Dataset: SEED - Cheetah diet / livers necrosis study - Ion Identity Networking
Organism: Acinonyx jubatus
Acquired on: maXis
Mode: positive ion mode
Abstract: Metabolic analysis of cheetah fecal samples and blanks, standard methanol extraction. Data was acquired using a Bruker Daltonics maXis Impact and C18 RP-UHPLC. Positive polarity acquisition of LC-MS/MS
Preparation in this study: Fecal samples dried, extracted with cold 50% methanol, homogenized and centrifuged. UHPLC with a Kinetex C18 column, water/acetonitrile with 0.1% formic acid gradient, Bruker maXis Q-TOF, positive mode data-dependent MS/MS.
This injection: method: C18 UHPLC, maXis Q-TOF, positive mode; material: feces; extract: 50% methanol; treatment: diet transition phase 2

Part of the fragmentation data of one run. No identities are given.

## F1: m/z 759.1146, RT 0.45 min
strong (>30%): 622.029 121.065
medium (5-30%): 623.032 138.093 176.065 540.004 621.940

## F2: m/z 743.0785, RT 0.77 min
strong (>30%): 644.009
medium (5-30%): 645.014 122.056 705.991

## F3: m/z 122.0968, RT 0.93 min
strong (>30%): 105.070 77.039 103.054 79.055 105.044
medium (5-30%): 95.049 106.074 104.058 78.043
weak (<5%): 102.047

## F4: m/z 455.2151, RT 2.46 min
strong (>30%): 223.071 195.077
medium (5-30%): 224.075 116.071 294.147 196.082 179.082 322.139
weak (<5%): 161.069 261.007 295.147 225.075 117.074 149.060 232.152 121.075 122.060

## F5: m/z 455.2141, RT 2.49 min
strong (>30%): 223.072 195.077
medium (5-30%): 224.074 116.072 196.080 294.145 322.140
weak (<5%): 225.081 213.085 161.071 232.139 276.133 87.063 295.148 72.083 323.141 151.087

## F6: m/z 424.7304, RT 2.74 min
strong (>30%): 120.081 233.166 86.097
medium (5-30%): 163.070 136.077 234.169 121.082 129.099 173.094 261.163
weak (<5%): 87.100

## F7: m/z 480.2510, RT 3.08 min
strong (>30%): 173.128
medium (5-30%): 212.105 201.122 187.108 174.132 340.162 86.098 185.092 129.103 333.192 316.169 159.090 243.106 269.139 157.099 130.086 444.232 128.109

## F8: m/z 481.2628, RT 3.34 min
strong (>30%): 481.262
medium (5-30%): 120.080 70.066 136.075 86.098 169.099
weak (<5%): 104.057 159.088

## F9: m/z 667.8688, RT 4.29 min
strong (>30%): 229.155 622.028
medium (5-30%): 230.159 211.143 169.132 183.150 407.260 425.273 442.198 214.119 584.231 197.127 241.095
weak (<5%): 311.174 120.083 271.150 388.152 370.134

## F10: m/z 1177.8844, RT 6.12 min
strong (>30%): 357.280
medium (5-30%): 358.283 375.290 785.593 786.596 339.269 376.293
weak (<5%): 359.286 767.582 787.599 393.300 768.585 340.273

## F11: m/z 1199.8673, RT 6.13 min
strong (>30%): 415.283
medium (5-30%): 416.286 807.574 433.293 808.578
weak (<5%): 417.289 434.297 809.581 357.280 608.420 608.921

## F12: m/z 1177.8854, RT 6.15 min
strong (>30%): 357.279
medium (5-30%): 358.283 375.290 785.592 786.596 339.269
weak (<5%): 376.293 359.286 767.582 340.273 393.300 373.275 787.598 355.264 768.584

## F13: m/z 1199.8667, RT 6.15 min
strong (>30%): 415.282 413.267
medium (5-30%): 416.287 414.270 433.293 807.573 808.577
weak (<5%): 417.288 434.297 805.556 809.579 357.282 806.559

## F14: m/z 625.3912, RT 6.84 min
strong (>30%): 622.029
medium (5-30%): 623.031 625.393 540.006
weak (<5%): 477.990 558.019 393.972 475.995 455.991 541.010 413.980 331.954 415.977 351.958 478.990

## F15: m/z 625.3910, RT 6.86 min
strong (>30%): 622.029
medium (5-30%): 623.032 540.005 477.989
weak (<5%): 625.394 558.018 393.971 455.987 475.992 541.011 413.979 415.971 331.954 289.947 373.966 478.986

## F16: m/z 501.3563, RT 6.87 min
strong (>30%): 501.354
medium (5-30%): 80.949

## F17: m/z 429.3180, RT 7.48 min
strong (>30%): 429.320 311.294
medium (5-30%): 312.295
weak (<5%): 165.087

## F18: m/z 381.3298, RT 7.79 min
strong (>30%): 381.329
medium (5-30%): 129.049 363.319 145.044 347.287 111.038 364.322 365.296 127.031
weak (<5%): 348.292

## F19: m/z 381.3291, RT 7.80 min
strong (>30%): 381.327 129.048
medium (5-30%): 145.044 363.321 111.037 365.298 347.285 366.302 113.016
weak (<5%): 127.032 112.043 95.005 364.312 130.051

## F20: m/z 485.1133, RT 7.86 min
strong (>30%): 485.110
weak (<5%): 227.044

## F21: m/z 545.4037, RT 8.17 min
strong (>30%): 545.404
weak (<5%): 545.301

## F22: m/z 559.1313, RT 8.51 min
strong (>30%): 559.130
weak (<5%): 357.066 301.062 225.063 223.063 358.070 355.070 227.042 299.062 268.996 283.048 285.007 300.060 208.030 311.293 281.051 360.028 282.056

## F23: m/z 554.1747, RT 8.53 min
strong (>30%): 551.629 223.063 355.072 285.013 225.044 299.061 356.068
medium (5-30%): 281.052 311.293 550.631 552.640 266.998 286.008 300.066 207.033 224.066 199.134 287.009

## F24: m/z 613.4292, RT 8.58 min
strong (>30%): 613.428
medium (5-30%): 283.265 255.230
weak (<5%): 311.292 284.267

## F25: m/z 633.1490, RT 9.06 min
strong (>30%): 633.149
medium (5-30%): 357.067 355.067 223.064
weak (<5%): 356.068 301.061 225.045 358.068 224.064 361.026 300.061 286.008 299.063 281.049 285.008 283.260 360.022 149.045

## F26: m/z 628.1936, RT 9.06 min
strong (>30%): 355.070 299.062 223.064 356.070
medium (5-30%): 285.010 357.068 371.100 281.050 266.999 359.031 225.043 300.061 341.017 73.047 429.088 224.066 360.033 297.083

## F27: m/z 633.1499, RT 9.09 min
strong (>30%): 633.148
medium (5-30%): 357.065 356.072
weak (<5%): 283.266 355.070 225.059 227.041 223.065 285.011 358.068 226.063 299.058 282.049 301.063 631.587 302.056 224.065 287.005

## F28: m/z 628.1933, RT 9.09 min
strong (>30%): 355.070 223.064 299.061 356.073 285.009
medium (5-30%): 371.104 359.026 225.046 149.044 281.053 357.070 301.060 286.010 300.062 207.032 121.012 625.035 429.086

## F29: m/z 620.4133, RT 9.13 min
strong (>30%): 540.004 477.988 558.016
medium (5-30%): 393.970 455.988 475.994 415.973 413.975 331.952 351.961 541.009 620.409 457.985 478.992
weak (<5%): 559.020 287.947 333.947 289.945

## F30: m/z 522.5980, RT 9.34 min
strong (>30%): 522.598

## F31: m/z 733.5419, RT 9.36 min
strong (>30%): 733.542
medium (5-30%): 184.886 284.815

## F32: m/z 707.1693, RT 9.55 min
strong (>30%): 707.168
medium (5-30%): 357.069 355.072
weak (<5%): 356.071 299.063 223.063 361.026 371.101 431.082 373.097 300.063 224.061 301.060 283.049 225.059 359.026 73.048 358.065

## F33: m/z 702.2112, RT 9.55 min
strong (>30%): 355.070 299.063 223.064 359.029 356.071 371.103
medium (5-30%): 285.010 357.068 281.051 341.016 429.089 225.043 267.003 360.027 372.103 445.122 300.062 297.082

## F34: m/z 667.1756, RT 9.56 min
strong (>30%): 311.295 359.029 341.019 355.068 360.029 225.045
medium (5-30%): 342.018 167.055 429.087 361.025 299.062 285.010 221.085 239.097 430.092 73.048 281.048 283.264

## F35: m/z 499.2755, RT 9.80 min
strong (>30%): 499.277
medium (5-30%): 162.908 284.818
weak (<5%): 497.382

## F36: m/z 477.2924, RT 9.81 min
strong (>30%): 253.042 309.107 365.165
medium (5-30%): 254.047 147.116 310.110 366.171 461.261 271.052 462.272
weak (<5%): 383.178 474.362 140.906 138.129 327.117 80.945 184.888 367.183

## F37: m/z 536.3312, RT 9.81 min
strong (>30%): 365.167 282.279 309.107 253.042
medium (5-30%): 499.282 299.308 421.231 283.284 366.171 310.109 281.294 327.118 453.787 336.803 318.790 147.121
weak (<5%): 271.055 426.801

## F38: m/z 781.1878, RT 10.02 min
strong (>30%): 781.187
medium (5-30%): 357.068 355.071 356.071 223.064 299.061
weak (<5%): 371.101 281.049 285.008 372.102 300.062 359.026 225.061 373.099 431.086 358.066 430.087 282.049

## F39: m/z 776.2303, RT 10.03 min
strong (>30%): 355.070 356.072 299.063 371.101
medium (5-30%): 223.063 281.051 359.028 285.009 357.067 429.089 225.047 300.062 341.020 372.102 297.081 430.092 373.100 149.045

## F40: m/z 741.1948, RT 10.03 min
strong (>30%): 299.062 281.051 359.026 167.055
medium (5-30%): 355.069 149.044 300.064 239.096 341.017 225.045 147.064 415.039 221.090 429.090 360.030 416.041 73.046 301.058

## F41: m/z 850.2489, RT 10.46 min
strong (>30%): 355.070 371.102 429.090 356.072
medium (5-30%): 359.029 299.061 223.064 357.069 372.104 445.120 341.020 430.093 373.094 281.051 285.009 300.059 297.083 360.027

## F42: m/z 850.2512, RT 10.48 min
strong (>30%): 355.071 356.072 371.100
medium (5-30%): 359.029 429.089 299.062 223.064 357.068 281.050 285.008 341.018 372.103 360.031 430.090 297.082 300.062 373.093 445.120

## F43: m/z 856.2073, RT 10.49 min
strong (>30%): 856.209
medium (5-30%): 357.068 355.069 356.070 358.076 373.098 299.061 301.059 371.102 286.011 360.029 225.053 300.062 374.100 268.997 359.023 223.061 372.103

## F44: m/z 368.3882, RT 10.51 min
strong (>30%): 368.387
weak (<5%): 114.091 300.059

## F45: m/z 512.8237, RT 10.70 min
strong (>30%): 282.280 254.248
medium (5-30%): 283.285 255.252 318.792 310.310 271.274 226.216 336.803 299.305 408.786 272.279 453.785 337.805 426.805 281.294 381.799 253.259

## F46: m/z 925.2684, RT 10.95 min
strong (>30%): 355.070 371.100 429.090 356.072
medium (5-30%): 359.028 357.069 922.009 223.064 299.062 372.101 341.017 430.090 281.051 285.010 297.083 445.121 431.088 373.095

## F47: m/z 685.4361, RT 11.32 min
strong (>30%): 685.435
weak (<5%): 685.286

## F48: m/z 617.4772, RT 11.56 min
strong (>30%): 559.516 560.517
medium (5-30%): 540.005 561.525 615.584
weak (<5%): 558.008 477.984 393.969 475.990 455.996 82.944 132.985 615.493 158.961 415.970

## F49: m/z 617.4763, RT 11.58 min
strong (>30%): 559.518 560.521
medium (5-30%): 615.578 540.003 561.526
weak (<5%): 558.012 475.996 477.985 559.432 393.988 353.958 331.951 455.991

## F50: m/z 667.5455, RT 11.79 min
strong (>30%): 667.548 311.295
medium (5-30%): 312.299 665.578 664.452 665.549
weak (<5%): 665.454 226.953

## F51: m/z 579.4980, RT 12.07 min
strong (>30%): 579.496
medium (5-30%): 216.924 576.416 206.894 218.921
weak (<5%): 283.267
